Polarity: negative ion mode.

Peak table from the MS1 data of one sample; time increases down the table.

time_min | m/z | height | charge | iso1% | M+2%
12.18 | 176.863 | 5.7e0 | - | - | -
12.19 | 146.903 | 2.3e1 | - | - | -
12.19 | 102.935 | 1.5e1 | - | - | -
12.19 | 344.857 | 1.2e1 | - | - | -
12.24 | 191.844 | 4.1e0 | - | - | -
12.26 | 164.893 | 2.1e1 | - | - | -
12.26 | 174.861 | 1.3e1 | - | - | -
12.26 | 260.822 | 7.1e0 | - | - | -
12.26 | 134.892 | 6.1e0 | - | - | -
12.26 | 261.819 | 4.1e0 | - | - | -
12.28 | 160.895 | 2.7e1 | - | - | -
12.28 | 145.899 | 9.1e0 | - | - | -
12.28 | 401.803 | 6.1e0 | - | - | -
12.30 | 486.279 | 1.2e1 | - | - | -
12.31 | 156.893 | 1.9e1 | - | - | -
12.31 | 127.928 | 9.1e0 | - | - | -
12.31 | 154.948 | 6.1e0 | - | - | -
12.35 | 158.895 | 1.5e1 | - | - | -
12.35 | 129.930 | 6.1e0 | - | - | -
12.36 | 140.902 | 9.1e0 | - | - | -
12.38 | 342.853 | 1.4e1 | - | - | -
12.40 | 156.898 | 1.9e1 | - | - | -
12.41 | 114.935 | 1.0e1 | - | - | -
12.45 | 145.896 | 9.1e0 | - | - | -
12.45 | 154.941 | 6.1e0 | - | - | -
12.48 | 186.889 | 4.1e0 | - | - | -
12.50 | 251.171 | 3.0e0 | - | - | -
12.53 | 156.895 | 2.4e1 | - | - | -
12.53 | 144.925 | 1.6e1 | - | - | -
12.53 | 401.799 | 4.1e0 | - | - | -
12.55 | 420.194 | 1.7e1 | - | - | -
12.55 | 104.931 | 7.6e0 | - | - | -
12.55 | 142.897 | 6.1e0 | - | - | -
12.57 | 251.163 | 8.1e0 | - | - | -
12.57 | 585.133 | 6.1e0 | - | - | -
12.58 | 102.938 | 1.4e1 | - | - | -
12.58 | 513.227 | 8.1e0 | - | - | -
12.58 | 129.935 | 8.1e0 | - | - | -
12.60 | 278.224 | 1.5e1 | - | - | -
12.60 | 586.168 | 1.3e1 | - | - | -
12.62 | 447.821 | 1.1e1 | - | - | -
12.62 | 101.936 | 5.1e0 | - | - | -
12.64 | 158.893 | 1.8e1 | - | - | -
12.64 | 164.895 | 1.8e1 | - | - | -
12.69 | 637.165 | 9.1e0 | - | - | -
12.69 | 184.896 | 6.8e0 | - | - | -
12.70 | 209.918 | 5.1e0 | - | - | -
12.72 | 160.890 | 2.4e1 | - | - | -
12.72 | 117.929 | 2.2e1 | - | - | -
12.72 | 137.008 | 1.9e1 | - | - | -
12.72 | 311.169 | 1.4e1 | - | - | -
12.72 | 146.898 | 1.2e1 | - | - | -
12.74 | 486.285 | 2.5e1 | - | - | -
12.74 | 159.894 | 2.0e1 | - | - | -
12.74 | 262.819 | 7.0e0 | - | - | -
12.77 | 160.894 | 2.3e1 | - | - | -
12.77 | 143.899 | 1.0e1 | - | - | -
12.79 | 161.893 | 1.8e1 | - | - | -
12.79 | 164.895 | 1.4e1 | - | - | -
12.79 | 114.934 | 1.2e1 | - | - | -
12.81 | 270.867 | 1.0e1 | - | - | -
12.81 | 271.230 | 6.4e0 | - | - | -
12.81 | 1333.314 | 3.0e0 | - | - | -
12.82 | 486.293 | 2.0e1 | - | - | -
12.82 | 346.864 | 4.5e0 | - | - | -
12.84 | 309.179 | 1.2e1 | - | - | -
12.84 | 102.934 | 1.1e1 | - | - | -
12.86 | 144.925 | 2.1e1 | - | - | -
12.86 | 340.861 | 1.3e1 | - | - | -
12.87 | 174.866 | 1.8e1 | - | - | -
12.87 | 158.896 | 1.2e1 | - | - | -
12.87 | 136.898 | 4.1e0 | - | - | -
12.91 | 156.895 | 1.9e1 | - | - | -
12.91 | 169.876 | 6.1e0 | - | - | -
12.92 | 102.940 | 1.4e1 | - | - | -
12.92 | 113.927 | 1.1e1 | - | - | -
12.92 | 190.886 | 7.8e0 | - | - | -
12.92 | 125.933 | 7.1e0 | - | - | -
12.94 | 112.982 | 1.5e1 | - | - | -
12.96 | 788.578 | 4.1e0 | - | - | -
12.98 | 161.892 | 1.7e1 | - | - | -
12.98 | 188.894 | 7.1e0 | - | - | -
12.98 | 637.132 | 6.1e0 | - | - | -
12.98 | 104.933 | 4.1e0 | - | - | -
12.98 | 346.853 | 4.1e0 | - | - | -
12.99 | 158.893 | 1.5e1 | - | - | -
12.99 | 199.851 | 6.7e0 | - | - | -
12.99 | 297.247 | 6.1e0 | - | - | -
13.01 | 134.894 | 7.1e0 | - | - | -
13.08 | 101.935 | 9.9e0 | - | - | -
13.08 | 136.891 | 6.1e0 | - | - | -
13.09 | 297.233 | 9.1e0 | - | - | -
13.09 | 118.931 | 8.1e0 | - | - | -
13.09 | 154.950 | 5.1e0 | - | - | -
13.11 | 488.786 | 7.1e0 | - | - | -
13.13 | 160.892 | 1.7e1 | - | - | -
13.13 | 486.283 | 8.1e0 | - | - | -
13.15 | 114.936 | 8.9e0 | - | - | -
13.15 | 346.844 | 6.1e0 | - | - | -
13.16 | 156.896 | 1.6e1 | - | - | -
13.16 | 174.865 | 1.1e1 | - | - | -
13.16 | 127.929 | 8.8e0 | - | - | -
13.16 | 142.899 | 7.1e0 | - | - | -
13.18 | 146.901 | 1.6e1 | - | - | -
13.18 | 164.900 | 1.6e1 | - | - | -
13.18 | 143.899 | 1.1e1 | - | - | -
13.18 | 118.927 | 8.1e0 | - | - | -
13.18 | 542.746 | 4.1e0 | - | - | -
13.18 | 173.931 | 4.1e0 | - | - | -
13.20 | 564.717 | 5.1e0 | - | - | -
13.20 | 436.048 | 3.0e0 | - | - | -
13.21 | 216.858 | 7.1e0 | - | - | -
13.26 | 482.265 | 1.3e1 | - | - | -
13.26 | 140.898 | 1.0e1 | - | - | -
13.26 | 270.867 | 5.1e0 | - | - | -
13.28 | 144.923 | 1.7e1 | - | - | -
13.30 | 176.865 | 1.0e1 | - | - | -
13.32 | 485.292 | 2.7e1 | - | - | -
13.32 | 174.863 | 1.6e1 | - | - | -
13.32 | 140.904 | 8.1e0 | - | - | -
13.33 | 117.931 | 2.1e1 | - | - | -
13.33 | 159.895 | 2.0e1 | - | - | -
13.33 | 321.864 | 7.1e0 | - | - | -
13.37 | 714.209 | 8.1e0 | - | - | -
13.38 | 112.987 | 1.9e1 | - | - | -
13.38 | 161.895 | 1.5e1 | - | - | -
13.38 | 421.236 | 1.1e1 | - | - | -
13.40 | 160.895 | 1.6e1 | - | - | -
13.40 | 125.925 | 9.1e0 | - | - | -
13.42 | 104.930 | 5.1e0 | - | - | -
13.43 | 158.891 | 1.1e1 | - | - | -
13.43 | 123.902 | 7.1e0 | - | - | -
13.43 | 189.851 | 4.1e0 | - | - | -
13.45 | 102.937 | 1.3e1 | - | - | -
13.47 | 713.195 | 1.4e1 | - | - | -
13.49 | 926.238 | 9.6e0 | - | - | -
13.49 | 113.929 | 6.1e0 | - | - | -
13.52 | 164.897 | 1.3e1 | - | - | -
13.52 | 125.933 | 6.1e0 | - | - | -
13.54 | 158.894 | 1.7e1 | - | - | -
13.54 | 127.928 | 7.1e0 | - | - | -
13.55 | 114.936 | 9.1e0 | - | - | -
13.57 | 144.920 | 2.9e1 | - | - | -
13.57 | 113.927 | 9.6e0 | - | - | -
13.57 | 518.971 | 8.1e0 | - | - | -
13.57 | 270.873 | 6.1e0 | - | - | -
13.57 | 136.897 | 6.1e0 | - | - | -
13.57 | 129.929 | 4.1e0 | - | - | -
13.59 | 925.236 | 1.5e1 | - | - | -
13.59 | 156.896 | 1.4e1 | - | - | -
13.59 | 102.932 | 1.0e1 | - | - | -
13.59 | 145.928 | 5.1e0 | - | - | -
13.60 | 485.290 | 1.9e1 | - | - | -
13.60 | 146.898 | 1.3e1 | - | - | -
13.60 | 154.949 | 7.1e0 | - | - | -
13.62 | 342.856 | 1.3e1 | - | - | -
13.64 | 344.853 | 1.1e1 | - | - | -
13.66 | 713.170 | 1.6e1 | - | - | -
13.66 | 143.897 | 9.9e0 | - | - | -
13.66 | 265.147 | 7.7e0 | - | - | -
13.66 | 1534.143 | 3.0e0 | - | - | -
13.67 | 158.897 | 1.5e1 | - | - | -
13.71 | 117.926 | 1.9e1 | - | - | -
13.72 | 342.848 | 6.1e0 | - | - | -
13.72 | 169.875 | 5.1e0 | - | - | -
13.74 | 118.929 | 9.1e0 | - | - | -
13.74 | 144.900 | 8.8e0 | - | - | -
13.76 | 144.925 | 1.9e1 | - | - | -
13.76 | 490.769 | 6.4e0 | - | - | -
13.81 | 143.901 | 7.7e0 | - | - | -
13.81 | 187.892 | 6.1e0 | - | - | -
13.83 | 134.892 | 1.1e1 | - | - | -
13.88 | 136.894 | 4.1e0 | - | - | -
13.89 | 117.929 | 2.3e1 | - | - | -
13.89 | 190.890 | 6.9e0 | - | - | -
13.91 | 137.012 | 9.1e0 | - | - | -
13.93 | 715.177 | 7.1e0 | - | - | -
13.94 | 137.008 | 1.3e1 | - | - | -
13.94 | 581.116 | 7.1e0 | - | - | -
13.96 | 154.941 | 8.1e0 | - | - | -
13.98 | 174.864 | 1.8e1 | - | - | -
13.98 | 156.896 | 1.2e1 | - | - | -
14.00 | 144.926 | 1.8e1 | - | - | -
14.00 | 134.894 | 9.1e0 | - | - | -
14.00 | 297.246 | 7.1e0 | - | - | -
14.00 | 429.292 | 7.1e0 | - | - | -
14.06 | 160.895 | 2.0e1 | - | - | -
14.06 | 159.894 | 1.5e1 | - | - | -
14.06 | 714.168 | 1.4e1 | - | - | -
14.08 | 129.928 | 6.1e0 | - | - | -
14.11 | 925.216 | 2.1e1 | - | - | -
14.13 | 114.938 | 1.3e1 | - | - | -
14.17 | 156.894 | 8.1e0 | - | - | -
14.18 | 353.203 | 1.1e1 | - | - | -
14.20 | 653.266 | 7.1e0 | - | - | -
14.22 | 174.861 | 8.1e0 | - | - | -
14.22 | 368.979 | 6.1e0 | - | - | -
14.23 | 483.278 | 2.4e1 | - | - | -
14.23 | 344.865 | 1.1e1 | - | - | -
14.25 | 146.900 | 9.7e0 | - | - | -
